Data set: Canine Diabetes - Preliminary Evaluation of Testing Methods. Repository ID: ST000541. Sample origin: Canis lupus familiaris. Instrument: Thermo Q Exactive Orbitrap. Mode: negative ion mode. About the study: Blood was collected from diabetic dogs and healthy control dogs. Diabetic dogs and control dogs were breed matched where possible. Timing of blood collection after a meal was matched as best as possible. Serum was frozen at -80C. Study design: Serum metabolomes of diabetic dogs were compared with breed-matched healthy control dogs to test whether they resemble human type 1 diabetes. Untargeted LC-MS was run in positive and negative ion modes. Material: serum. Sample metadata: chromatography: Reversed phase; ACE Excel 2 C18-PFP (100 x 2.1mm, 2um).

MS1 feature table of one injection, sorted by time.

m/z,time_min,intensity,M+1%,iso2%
139.052,2.11,1.1e5,-,-
89.010,2.11,1.9e5,-,-
375.068,2.12,1.1e5,23,-
100.988,2.12,1.8e5,-,-
330.094,2.12,1.1e5,10,-
292.071,2.12,3.0e5,11,28
392.094,2.12,1.7e5,20,36
396.108,2.13,6.2e5,15,4
354.060,2.13,1.2e5,11,-
285.073,2.13,1.1e5,11,-
184.000,2.14,3.7e5,9,-
356.113,2.15,9.0e4,-,-
100.988,2.15,1.8e5,-,-
139.051,2.16,9.7e4,-,-
272.089,2.17,4.4e5,14,-
226.083,2.17,1.4e5,-,-
89.075,2.17,1.4e5,-,-
196.966,2.17,1.3e5,-,-
216.099,2.17,1.3e5,-,-
188.056,2.17,5.2e5,8,-
100.988,2.17,1.5e5,-,-
84.990,2.17,1.4e5,-,-
88.901,2.18,9.9e4,-,-
92.007,2.18,1.8e5,-,-
301.003,2.18,2.3e5,-,-
138.964,2.19,1.2e5,-,-
328.071,2.19,9.5e4,-,-
285.051,2.19,1.1e5,25,-
133.051,2.19,3.5e5,7,-
88.040,2.19,1.1e5,-,-
147.066,2.19,1.1e5,-,-
260.045,2.20,2.1e5,11,-
276.017,2.20,1.6e5,15,-
174.077,2.20,1.6e5,-,-
145.037,2.20,1.3e5,-,-
193.017,2.21,4.2e5,8,-
222.044,2.21,1.3e5,16,-
198.038,2.21,1.5e5,-,-
89.011,2.22,1.7e5,-,-
142.051,2.23,2.1e5,-,-
